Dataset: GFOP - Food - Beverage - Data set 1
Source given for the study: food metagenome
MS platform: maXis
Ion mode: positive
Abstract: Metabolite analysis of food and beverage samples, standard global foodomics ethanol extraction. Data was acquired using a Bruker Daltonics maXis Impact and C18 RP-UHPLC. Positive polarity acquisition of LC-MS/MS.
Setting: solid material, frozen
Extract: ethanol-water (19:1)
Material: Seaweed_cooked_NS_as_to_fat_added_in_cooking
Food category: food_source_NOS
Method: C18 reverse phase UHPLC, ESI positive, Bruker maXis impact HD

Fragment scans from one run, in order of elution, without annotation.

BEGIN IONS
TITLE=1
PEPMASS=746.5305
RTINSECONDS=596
93.0708 25
95.0880 25
108.0879 27
109.1036 31
117.0925 96
135.1150 31
157.1022 71
157.1221 42
175.1335 37
184.0740 381
185.0773 38
233.1722 29
265.2554 81
267.2670 46
306.2817 83
307.2843 39
308.2974 153
309.2972 62
313.2012 34
331.2040 40
339.2926 25
389.2532 75
447.2925 116
503.3254 29
505.3383 65
563.3868 48
601.5258 39
602.5176 118
603.4108 27
603.5363 999
604.5363 513
605.5375 94
621.4330 57
679.4684 60
737.5104 36
744.8439 43
END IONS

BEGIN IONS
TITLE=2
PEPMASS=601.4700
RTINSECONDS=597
131.0846 14
161.1343 14
187.1488 17
189.1273 14
201.1699 21
253.1915 15
271.2032 15
285.2197 21
299.2588 54
313.2744 124
314.2766 25
345.2477 13
359.2607 17
601.4674 999
END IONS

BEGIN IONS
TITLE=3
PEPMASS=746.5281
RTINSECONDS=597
95.0863 31
117.0928 90
121.1013 26
135.1160 28
149.1328 33
151.1488 27
157.1008 35
157.1254 48
173.1203 29
175.1342 72
184.0741 370
186.1169 32
233.1714 40
263.2432 27
265.2545 43
306.2764 108
307.2801 73
308.2945 125
309.2968 88
331.2076 39
339.2940 30
371.2423 31
389.2522 97
447.2958 112
505.3378 74
563.3779 82
601.5188 43
602.5248 101
603.5372 999
604.5406 435
605.5456 59
621.4208 105
622.4235 33
679.4610 48
680.4659 30
737.5004 43
END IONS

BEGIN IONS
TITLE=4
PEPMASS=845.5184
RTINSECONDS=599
146.9808 24
184.0726 31
543.2963 42
544.2949 21
667.4700 22
843.5061 32
843.5560 31
845.5192 999
END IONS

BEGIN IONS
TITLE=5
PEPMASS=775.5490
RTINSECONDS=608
99.0806 63
115.0733 59
117.0904 164
157.1205 100
175.1328 218
184.0738 999
185.0771 84
186.1235 140
233.1734 85
285.2241 48
313.1941 55
313.2746 551
314.2750 81
331.2058 49
371.2467 55
387.2339 56
389.2509 132
390.2520 43
447.2929 241
448.3014 94
475.3275 47
503.3113 43
505.3335 195
506.3431 56
563.3765 109
564.3674 53
597.4839 55
615.4962 53
621.4180 130
679.4634 107
721.4872 44
737.5070 77
772.5901 58
END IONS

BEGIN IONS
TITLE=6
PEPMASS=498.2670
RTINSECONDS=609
85.0257 67
91.0375 60
97.0308 63
107.0863 56
140.9836 62
152.9912 59
154.9969 79
166.9994 72
169.0175 109
170.9957 58
174.9883 70
181.0141 78
182.9985 93
184.9892 60
185.0092 93
186.9962 56
188.9821 56
189.0056 65
191.0006 55
193.0273 64
198.9866 57
203.0070 60
215.0182 60
218.9910 89
223.0261 77
235.0383 60
236.9935 71
237.0454 57
239.2399 56
249.0447 81
279.0033 56
311.0240 66
313.2766 323
494.5619 87
495.5702 999
496.5724 259
END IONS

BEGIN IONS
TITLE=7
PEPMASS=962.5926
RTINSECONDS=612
313.2737 21
659.3613 97
660.3686 27
705.3500 26
706.3553 11
799.5366 12
962.5917 999
END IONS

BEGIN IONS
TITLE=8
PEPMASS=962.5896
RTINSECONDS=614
313.2744 11
339.2928 20
659.3621 60
660.3637 36
705.3481 33
706.3524 14
799.5309 13
962.5911 999
END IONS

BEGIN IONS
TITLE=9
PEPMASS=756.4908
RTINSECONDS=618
86.0966 30
184.0737 999
185.0769 41
733.4929 32
733.9910 40
756.4929 759
END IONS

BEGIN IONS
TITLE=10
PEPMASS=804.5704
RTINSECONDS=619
99.0790 85
115.0766 66
117.0746 39
117.0924 130
157.1061 126
175.1330 116
184.0734 999
185.0753 52
186.1249 56
195.0025 90
233.1750 74
291.2200 42
313.1993 96
331.2143 82
389.2523 254
390.2509 56
429.2812 48
447.2967 175
448.2963 59
505.3337 169
506.3396 64
561.3667 51
563.3778 149
564.3790 51
621.4158 184
622.4250 48
633.4383 53
679.4645 77
680.4591 46
737.5096 92
738.5137 71
747.4951 55
789.4709 64
795.5561 87
802.5665 51
804.5585 83
END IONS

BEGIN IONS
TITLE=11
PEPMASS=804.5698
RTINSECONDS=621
99.0816 39
115.0746 65
117.0912 230
157.1219 52
175.1326 69
184.0741 999
184.1093 35
185.0754 55
186.1213 60
195.0036 75
215.1442 62
233.1744 60
313.2740 56
331.2091 82
371.2367 47
389.2506 180
390.2567 43
445.2770 55
447.2914 251
448.2945 74
503.3118 52
505.3366 155
506.3445 42
561.3668 64
563.3802 143
564.3892 40
621.4171 133
622.4211 59
633.4489 39
677.4519 48
679.4586 146
680.4703 63
737.5067 50
738.5087 59
789.4701 47
795.5604 56
END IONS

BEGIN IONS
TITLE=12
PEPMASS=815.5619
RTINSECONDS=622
175.1292 9
184.0741 16
389.2567 10
447.2914 13
505.3298 14
563.3793 16
621.4296 14
647.5674 17
648.5515 10
673.5251 10
679.4612 14
795.5580 11
815.5613 999
END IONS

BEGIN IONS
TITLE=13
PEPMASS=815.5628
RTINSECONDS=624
117.0919 21
184.0714 41
447.2964 16
647.5030 14
647.5623 27
648.5126 15
815.5613 999
END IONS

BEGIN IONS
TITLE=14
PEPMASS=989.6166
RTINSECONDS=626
683.3618 26
709.3847 33
823.5424 55
824.5381 48
989.6202 999
END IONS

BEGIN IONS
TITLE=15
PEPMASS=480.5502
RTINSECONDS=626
184.0763 19
256.2974 14
480.5507 999
END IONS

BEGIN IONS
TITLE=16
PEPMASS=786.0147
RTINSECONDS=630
184.0733 999
185.0760 67
647.5101 31
762.5144 31
786.0157 511
END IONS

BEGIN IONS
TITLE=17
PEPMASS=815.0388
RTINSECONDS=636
183.0422 24
184.0734 34
200.1225 23
475.2766 21
647.5614 155
648.5632 84
649.4179 21
649.5624 26
687.6216 20
707.4555 21
792.0218 33
812.5490 22
813.5012 22
815.0386 999
END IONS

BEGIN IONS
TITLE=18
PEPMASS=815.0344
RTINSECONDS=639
157.1253 23
341.1942 17
475.2864 27
533.3278 28
591.3736 40
647.5606 70
648.5562 45
649.4173 22
687.6211 24
707.4639 19
791.5258 42
792.0292 29
812.5381 15
815.0341 999
END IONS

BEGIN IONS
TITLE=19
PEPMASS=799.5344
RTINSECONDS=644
91.0391 6
184.0741 51
243.0805 6
313.2750 22
314.2771 11
475.3258 6
497.3099 142
498.3105 33
499.3178 11
543.2943 87
544.2952 23
638.4824 5
799.5341 999
END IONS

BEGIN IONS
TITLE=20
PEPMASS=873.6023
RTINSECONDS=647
117.0897 12
175.1376 11
186.1230 18
447.2993 15
563.3775 24
679.4477 16
737.5037 19
871.6175 16
873.6016 999
END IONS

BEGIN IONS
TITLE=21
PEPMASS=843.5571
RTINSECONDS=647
417.2498 15
475.2924 31
533.3253 12
591.3599 12
649.4149 19
673.5881 21
707.4447 13
821.0436 14
821.5546 14
823.5499 14
841.5581 16
843.5551 999
END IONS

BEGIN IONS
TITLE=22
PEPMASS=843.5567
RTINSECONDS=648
87.0416 15
157.1213 16
261.1762 13
359.2053 15
365.3044 18
417.2409 22
475.2828 17
533.3307 37
591.3687 43
649.4161 16
673.5807 31
707.4614 19
820.5391 20
821.5651 14
841.5723 17
843.5568 999
END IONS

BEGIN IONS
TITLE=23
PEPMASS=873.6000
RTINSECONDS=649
117.0907 19
175.1333 21
447.3103 19
505.3315 17
563.3727 31
738.5002 16
873.5997 999
END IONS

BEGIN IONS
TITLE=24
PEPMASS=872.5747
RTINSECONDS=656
200.1237 21
417.2475 19
475.2827 15
533.3298 29
534.3413 12
649.4197 17
870.1000 15
872.5770 999
END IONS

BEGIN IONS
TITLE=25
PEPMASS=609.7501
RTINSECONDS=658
607.5305 33
609.7474 999
END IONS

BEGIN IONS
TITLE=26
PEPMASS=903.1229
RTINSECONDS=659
177.1202 17
186.1248 29
273.1939 20
447.2892 19
679.4568 16
795.5526 18
901.6093 85
903.1258 999
END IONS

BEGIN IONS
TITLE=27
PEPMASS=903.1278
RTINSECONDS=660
447.2885 13
563.3817 15
679.4537 18
737.5029 17
795.5432 19
853.5842 15
872.5875 16
873.0743 14
901.6097 73
903.1252 999
END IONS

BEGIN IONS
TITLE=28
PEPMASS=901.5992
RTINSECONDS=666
87.0445 16
200.1202 23
203.1257 19
319.2134 15
417.2468 23
475.2903 24
533.3312 17
592.3759 16
649.4128 29
823.5352 15
824.5507 15
899.1064 20
899.6357 19
901.5978 999
END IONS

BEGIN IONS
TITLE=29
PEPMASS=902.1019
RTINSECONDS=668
87.0429 15
157.1215 15
175.1325 12
200.1215 14
417.2470 31
475.2882 14
533.3284 20
591.3732 20
649.4124 32
707.4600 16
765.5043 17
766.4998 15
823.5475 15
899.6307 11
900.1035 13
902.1006 999
END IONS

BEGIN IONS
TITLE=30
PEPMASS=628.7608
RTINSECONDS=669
457.2011 38
585.5240 39
628.7601 999
END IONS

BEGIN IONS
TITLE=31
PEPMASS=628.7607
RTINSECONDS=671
409.2727 24
447.2960 30
505.3302 28
625.3186 25
625.3923 25
626.3119 32
628.7610 999
END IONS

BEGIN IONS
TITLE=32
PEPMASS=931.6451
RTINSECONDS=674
186.1226 19
563.3790 18
573.2546 36
737.4922 18
928.5571 18
931.6459 999
END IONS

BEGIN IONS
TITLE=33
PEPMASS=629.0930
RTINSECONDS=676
409.2642 28
447.2943 31
563.3734 17
612.7383 15
621.4174 19
626.3952 17
629.0926 999
END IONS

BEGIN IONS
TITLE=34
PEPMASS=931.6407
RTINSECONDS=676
87.0457 16
200.1182 16
679.4596 16
707.4518 24
929.1464 16
931.6397 999
END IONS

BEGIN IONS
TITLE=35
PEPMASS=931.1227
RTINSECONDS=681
417.2472 15
533.3370 16
649.4094 19
707.4524 28
765.5001 16
931.1228 999
END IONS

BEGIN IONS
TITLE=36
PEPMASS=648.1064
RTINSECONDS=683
647.4233 152
647.7666 166
648.1056 919
648.3498 48
648.4417 999
END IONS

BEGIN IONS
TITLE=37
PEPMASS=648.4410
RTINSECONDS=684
409.2717 27
447.2940 32
648.4410 999
END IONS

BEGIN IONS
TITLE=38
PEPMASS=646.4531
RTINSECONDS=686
447.2925 999
621.4259 947
END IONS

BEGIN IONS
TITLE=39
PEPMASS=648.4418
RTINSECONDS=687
409.2736 15
496.3284 13
505.3386 13
632.4175 25
648.4420 999
END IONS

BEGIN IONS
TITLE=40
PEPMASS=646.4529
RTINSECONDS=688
380.2460 759
409.2678 659
429.2777 613
447.2960 713
496.3354 706
563.3804 999
632.4389 526
END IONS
